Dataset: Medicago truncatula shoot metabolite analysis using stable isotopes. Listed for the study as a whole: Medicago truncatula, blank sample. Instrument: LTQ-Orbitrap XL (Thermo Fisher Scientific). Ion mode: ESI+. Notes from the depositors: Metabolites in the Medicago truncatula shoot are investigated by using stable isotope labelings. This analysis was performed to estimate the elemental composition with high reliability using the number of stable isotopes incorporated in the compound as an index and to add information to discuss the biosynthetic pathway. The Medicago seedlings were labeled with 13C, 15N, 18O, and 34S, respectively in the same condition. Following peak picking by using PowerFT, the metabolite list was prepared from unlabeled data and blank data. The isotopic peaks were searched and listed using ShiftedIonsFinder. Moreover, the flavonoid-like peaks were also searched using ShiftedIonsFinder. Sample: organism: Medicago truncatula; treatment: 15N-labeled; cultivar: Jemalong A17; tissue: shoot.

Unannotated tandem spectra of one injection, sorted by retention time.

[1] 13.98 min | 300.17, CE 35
89.09: 3 / 103.11: 4 / 119.98: 4 / 121.05: 100 / 138.15: 32 / 162.08: 4 / 168.20: 7 / 180.08: 1 / 204.27: 2 / 246.25: 9 / 254.04: 1 / 255.17: 1 / 256.20: 1 / 264.38: 2 / 281.47: 5 / 282.21: 23 / 282.83: 51 / 291.29: 2

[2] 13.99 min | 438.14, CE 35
144.07: 11 / 306.19: 100 / 392.11: 1

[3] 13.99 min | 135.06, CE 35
75.06: 2 / 87.90: 2 / 88.97: 100 / 93.02: 2 / 107.10: 4 / 114.52: 2 / 117.00: 14 / 123.48: 2

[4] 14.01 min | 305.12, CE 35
125.01: 2 / 128.09: 3 / 129.16: 4 / 141.25: 2 / 143.01: 100 / 171.05: 2 / 185.10: 15 / 191.06: 2 / 194.75: 1 / 201.01: 2 / 203.33: 2 / 207.34: 1 / 215.23: 2 / 216.48: 1 / 217.10: 1 / 223.67: 2 / 229.14: 2 / 234.34: 2 / 241.07: 2 / 245.27: 3 / 246.94: 1 / 249.27: 2 / 255.35: 1 / 259.03: 10 / 261.05: 3 / 262.64: 2 / 264.02: 3 / 275.17: 2 / 282.12: 2 / 284.11: 2 / 287.01: 26 / 288.13: 1 / 289.32: 1 / 290.35: 3 / 295.95: 6 / 299.89: 1

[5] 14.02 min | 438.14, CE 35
144.06: 10 / 306.18: 100 / 392.09: 3

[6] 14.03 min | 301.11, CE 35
95.06: 3 / 121.00: 20 / 122.02: 2 / 138.02: 3 / 139.07: 100 / 145.13: 4 / 151.06: 1 / 163.05: 16 / 169.18: 9 / 181.12: 5 / 205.18: 7 / 239.20: 1 / 247.14: 36 / 255.13: 4 / 257.10: 1 / 265.09: 8 / 271.15: 1 / 283.13: 47 / 283.99: 2 / 291.92: 3

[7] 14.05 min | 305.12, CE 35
99.26: 2 / 120.08: 3 / 141.13: 1 / 142.42: 4 / 143.12: 100 / 173.10: 5 / 175.27: 2 / 177.11: 2 / 183.05: 5 / 185.01: 16 / 201.23: 2 / 203.25: 3 / 212.75: 2 / 215.01: 2 / 218.12: 2 / 219.09: 2 / 223.32: 3 / 229.25: 3 / 241.30: 2 / 243.23: 2 / 244.95: 1 / 256.54: 2 / 259.12: 11 / 260.24: 3 / 261.25: 4 / 262.37: 2 / 263.34: 2 / 264.12: 4 / 276.94: 7 / 284.44: 3 / 287.16: 48 / 288.08: 4 / 289.07: 2 / 295.97: 10 / 298.45: 3 / 299.23: 2

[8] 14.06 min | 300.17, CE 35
94.02: 1 / 103.05: 6 / 120.06: 9 / 121.07: 100 / 138.05: 57 / 143.91: 2 / 162.12: 8 / 168.12: 16 / 180.13: 2 / 204.20: 3 / 228.33: 1 / 238.19: 2 / 246.16: 18 / 253.09: 2 / 254.09: 9 / 255.12: 4 / 256.22: 3 / 257.48: 2 / 258.28: 2 / 258.89: 3 / 261.93: 1 / 264.01: 4 / 269.24: 1 / 270.30: 2 / 271.33: 2 / 272.26: 8 / 280.29: 2 / 282.15: 44 / 282.98: 45 / 285.29: 3 / 291.18: 5 / 300.16: 1

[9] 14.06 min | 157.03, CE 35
94.91: 2 / 97.13: 2 / 111.11: 4 / 113.00: 8 / 115.09: 1 / 129.13: 2 / 136.44: 3 / 139.03: 100 / 140.03: 5 / 142.03: 1 / 145.29: 3 / 157.04: 4

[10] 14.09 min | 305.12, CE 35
120.11: 4 / 125.10: 9 / 129.07: 7 / 130.97: 5 / 143.08: 63 / 165.23: 5 / 173.06: 17 / 183.08: 24 / 185.17: 8 / 199.24: 3 / 204.14: 4 / 219.22: 4 / 229.02: 6 / 232.57: 5 / 234.32: 4 / 241.12: 4 / 243.27: 5 / 245.18: 6 / 249.41: 4 / 255.29: 5 / 259.12: 17 / 260.58: 5 / 261.26: 14 / 263.19: 8 / 264.13: 13 / 269.27: 4 / 273.03: 4 / 275.26: 4 / 276.40: 6 / 277.24: 8 / 278.20: 4 / 287.14: 100 / 288.13: 8 / 289.21: 10 / 295.97: 22 / 296.73: 4

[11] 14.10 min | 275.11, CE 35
113.01: 8 / 122.95: 6 / 131.02: 5 / 175.28: 5 / 185.10: 38 / 196.26: 45 / 197.26: 13 / 203.05: 9 / 212.60: 6 / 213.21: 6 / 215.04: 13 / 216.17: 5 / 217.24: 12 / 218.64: 8 / 222.25: 5 / 227.08: 8 / 229.20: 14 / 230.32: 7 / 231.20: 17 / 232.21: 5 / 233.10: 11 / 234.00: 18 / 239.07: 10 / 243.00: 5 / 245.25: 6 / 246.22: 8 / 247.21: 17 / 251.80: 16 / 252.89: 16 / 256.41: 23 / 257.21: 100 / 258.04: 11 / 259.17: 12 / 260.44: 12 / 266.01: 21 / 275.04: 5

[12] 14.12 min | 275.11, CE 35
141.08: 6 / 153.23: 8 / 157.05: 6 / 173.32: 8 / 185.00: 24 / 191.17: 5 / 196.04: 23 / 197.20: 16 / 199.75: 9 / 212.05: 5 / 213.15: 9 / 215.07: 9 / 216.14: 5 / 217.18: 10 / 219.41: 5 / 225.44: 7 / 229.01: 16 / 230.11: 5 / 231.17: 12 / 233.34: 9 / 234.08: 15 / 242.97: 9 / 244.79: 17 / 246.19: 13 / 247.17: 14 / 252.07: 7 / 253.22: 5 / 254.16: 6 / 257.03: 100 / 258.24: 17 / 259.36: 14 / 260.29: 16 / 261.39: 10 / 265.98: 25 / 268.40: 5 / 275.36: 5

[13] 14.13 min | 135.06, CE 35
88.92: 100 / 93.07: 1 / 107.15: 4 / 114.47: 4 / 116.99: 12 / 123.39: 4

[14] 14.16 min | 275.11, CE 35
113.01: 5 / 145.09: 7 / 152.98: 7 / 157.13: 5 / 171.01: 5 / 172.83: 9 / 175.19: 9 / 185.04: 15 / 196.05: 18 / 197.15: 12 / 203.17: 4 / 211.18: 5 / 213.11: 4 / 215.15: 5 / 216.07: 7 / 229.13: 12 / 230.22: 7 / 231.10: 29 / 233.15: 5 / 234.14: 8 / 243.04: 7 / 245.12: 8 / 247.07: 19 / 248.18: 5 / 251.84: 10 / 254.14: 6 / 257.15: 100 / 259.24: 7 / 260.18: 12 / 261.24: 10 / 263.20: 5 / 265.68: 9 / 266.34: 24 / 267.27: 5 / 269.25: 6 / 275.17: 4

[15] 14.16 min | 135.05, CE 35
88.96: 100 / 93.06: 2 / 107.02: 4 / 114.50: 4 / 116.99: 12 / 123.36: 3

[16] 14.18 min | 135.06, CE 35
71.01: 1 / 75.10: 1 / 87.15: 2 / 88.04: 38 / 88.96: 100 / 89.95: 3 / 93.07: 2 / 99.10: 1 / 107.10: 5 / 112.96: 1 / 113.76: 2 / 114.59: 4 / 115.92: 4 / 116.98: 18 / 118.13: 2 / 120.59: 2 / 121.75: 1 / 122.77: 3 / 123.56: 2 / 124.39: 2 / 126.42: 2 / 129.49: 1

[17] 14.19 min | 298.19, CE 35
91.10: 8 / 119.02: 17 / 134.90: 9 / 150.23: 7 / 182.06: 21 / 183.01: 35 / 199.16: 12 / 216.48: 8 / 217.28: 8 / 224.81: 8 / 227.28: 18 / 239.26: 14 / 241.26: 11 / 242.23: 26 / 252.32: 55 / 253.17: 52 / 254.38: 19 / 255.17: 25 / 256.68: 24 / 263.21: 16 / 267.07: 14 / 269.22: 11 / 270.15: 23 / 274.77: 11 / 275.38: 16 / 276.25: 10 / 277.38: 11 / 278.19: 12 / 279.20: 11 / 280.21: 100 / 281.04: 33 / 282.24: 19 / 283.38: 25 / 284.21: 20 / 289.00: 74 / 298.24: 16

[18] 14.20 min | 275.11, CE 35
131.01: 8 / 145.11: 12 / 157.14: 17 / 173.19: 6 / 175.23: 7 / 176.97: 11 / 185.13: 17 / 186.79: 10 / 196.11: 41 / 197.22: 20 / 201.49: 9 / 203.19: 6 / 213.16: 14 / 214.92: 12 / 216.23: 14 / 217.24: 7 / 229.02: 33 / 230.25: 12 / 231.02: 41 / 233.21: 16 / 234.03: 11 / 243.16: 10 / 245.06: 11 / 246.16: 7 / 247.26: 28 / 252.07: 7 / 253.25: 6 / 256.40: 31 / 257.18: 100 / 258.17: 20 / 259.27: 14 / 260.32: 17 / 261.26: 14 / 265.90: 27 / 266.80: 6 / 275.21: 15

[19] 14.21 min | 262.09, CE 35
142.13: 1 / 172.05: 45 / 173.01: 14 / 216.09: 26 / 218.09: 1 / 234.25: 1 / 244.03: 100 / 245.06: 26 / 247.27: 2 / 252.93: 2 / 262.38: 2

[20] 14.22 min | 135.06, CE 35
87.13: 2 / 88.00: 35 / 89.03: 100 / 90.09: 4 / 93.07: 2 / 107.01: 5 / 112.93: 2 / 114.21: 5 / 115.17: 2 / 116.16: 5 / 117.01: 16 / 118.02: 2 / 120.57: 2 / 122.09: 2 / 123.34: 4 / 124.23: 2

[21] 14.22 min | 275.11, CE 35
113.04: 7 / 131.07: 10 / 145.02: 17 / 153.12: 10 / 157.08: 16 / 170.86: 8 / 173.02: 7 / 175.01: 5 / 177.22: 5 / 185.07: 20 / 186.82: 14 / 189.21: 6 / 196.21: 31 / 197.15: 11 / 214.87: 14 / 217.11: 10 / 219.25: 6 / 229.14: 18 / 230.89: 74 / 233.26: 9 / 234.34: 5 / 243.18: 10 / 245.20: 6 / 246.13: 7 / 247.22: 10 / 248.67: 12 / 252.33: 18 / 253.28: 7 / 257.06: 100 / 258.19: 10 / 259.17: 16 / 260.08: 8 / 261.20: 8 / 262.98: 5 / 266.15: 18 / 275.23: 10

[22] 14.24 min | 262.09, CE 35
100.12: 1 / 124.21: 1 / 142.02: 5 / 172.04: 49 / 173.09: 14 / 202.16: 1 / 216.16: 27 / 217.17: 2 / 218.09: 3 / 221.09: 2 / 232.03: 2 / 233.22: 1 / 234.26: 1 / 238.80: 2 / 243.94: 100 / 245.01: 31 / 246.25: 3 / 247.31: 3 / 252.96: 4 / 262.39: 4

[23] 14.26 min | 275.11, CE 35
131.06: 16 / 145.10: 29 / 157.04: 41 / 175.17: 15 / 177.15: 13 / 185.13: 26 / 186.56: 39 / 187.30: 15 / 196.16: 47 / 197.26: 18 / 217.20: 21 / 228.15: 16 / 229.22: 41 / 230.49: 28 / 231.15: 100 / 232.13: 21 / 233.09: 31 / 234.17: 29 / 235.02: 16 / 242.05: 14 / 243.23: 14 / 245.47: 19 / 246.28: 18 / 247.17: 26 / 248.46: 16 / 254.21: 13 / 256.16: 57 / 257.12: 82 / 258.16: 49 / 259.12: 30 / 260.22: 14 / 261.23: 18 / 262.81: 12 / 265.48: 18 / 266.28: 13 / 267.18: 19

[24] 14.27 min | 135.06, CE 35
88.05: 2 / 89.05: 100 / 93.05: 2 / 107.05: 4 / 114.45: 1 / 116.95: 14

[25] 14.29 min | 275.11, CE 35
131.09: 12 / 144.98: 31 / 157.16: 23 / 162.89: 15 / 185.12: 18 / 186.03: 9 / 186.74: 35 / 188.04: 10 / 196.07: 48 / 204.14: 9 / 211.20: 8 / 215.03: 10 / 229.14: 31 / 230.17: 16 / 231.03: 100 / 232.10: 19 / 232.98: 29 / 233.93: 21 / 235.08: 12 / 242.24: 9 / 243.57: 11 / 245.15: 8 / 246.27: 8 / 247.18: 11 / 248.15: 11 / 248.89: 8 / 253.70: 10 / 254.76: 15 / 256.05: 42 / 257.21: 58 / 258.25: 31 / 259.21: 21 / 260.12: 14 / 261.41: 17 / 263.55: 9 / 265.69: 8

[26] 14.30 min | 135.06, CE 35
88.12: 3 / 88.97: 100 / 93.02: 1 / 107.07: 4 / 114.44: 1 / 116.95: 13

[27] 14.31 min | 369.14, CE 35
163.09: 4 / 207.21: 1 / 288.98: 9 / 307.03: 20 / 323.23: 2 / 325.27: 2 / 327.32: 2 / 328.20: 1 / 333.12: 10 / 348.99: 1 / 351.02: 100 / 360.17: 2

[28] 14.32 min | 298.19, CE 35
101.08: 22 / 119.06: 90 / 131.10: 5 / 135.13: 14 / 136.04: 13 / 166.16: 4 / 182.20: 7 / 183.15: 4 / 184.41: 5 / 198.06: 4 / 212.08: 5 / 225.98: 7 / 227.13: 7 / 232.84: 7 / 240.13: 5 / 241.26: 6 / 242.31: 6 / 252.14: 26 / 253.10: 11 / 254.19: 6 / 255.22: 5 / 257.12: 4 / 262.18: 11 / 263.13: 11 / 266.12: 5 / 267.29: 4 / 269.21: 9 / 275.02: 25 / 275.70: 5 / 280.12: 100 / 280.96: 26 / 283.23: 14 / 284.17: 4 / 288.53: 11 / 289.25: 11 / 298.09: 10

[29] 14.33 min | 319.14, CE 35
117.06: 3 / 156.01: 7 / 157.02: 49 / 158.08: 3 / 177.21: 2 / 185.10: 3 / 197.13: 100 / 198.14: 6 / 199.15: 5 / 201.16: 3 / 217.08: 3 / 229.32: 2 / 254.15: 2 / 260.13: 2 / 261.07: 3 / 273.04: 4 / 274.24: 7 / 275.18: 4 / 276.28: 3 / 277.06: 4 / 278.09: 3 / 287.15: 2 / 289.23: 3 / 290.12: 2 / 291.23: 3 / 294.08: 3 / 295.15: 4 / 296.02: 3 / 297.22: 3 / 299.53: 3 / 300.24: 9 / 301.24: 20 / 302.30: 5 / 303.33: 3 / 309.13: 4 / 319.27: 3

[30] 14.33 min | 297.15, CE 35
116.92: 7 / 120.15: 2 / 131.03: 2 / 135.08: 100 / 161.11: 2 / 163.28: 2 / 197.05: 12 / 211.02: 17 / 213.22: 2 / 227.40: 2 / 228.70: 3 / 233.25: 2 / 237.19: 3 / 239.28: 2 / 240.22: 2 / 241.19: 2 / 247.27: 3 / 251.03: 3 / 251.97: 2 / 252.77: 12 / 255.42: 5 / 261.22: 4 / 263.00: 2 / 264.81: 3 / 265.78: 3 / 268.12: 2 / 269.15: 4 / 273.41: 2 / 274.51: 4 / 275.16: 2 / 277.07: 5 / 279.09: 37 / 280.14: 4 / 281.19: 6 / 287.57: 10 / 288.18: 6
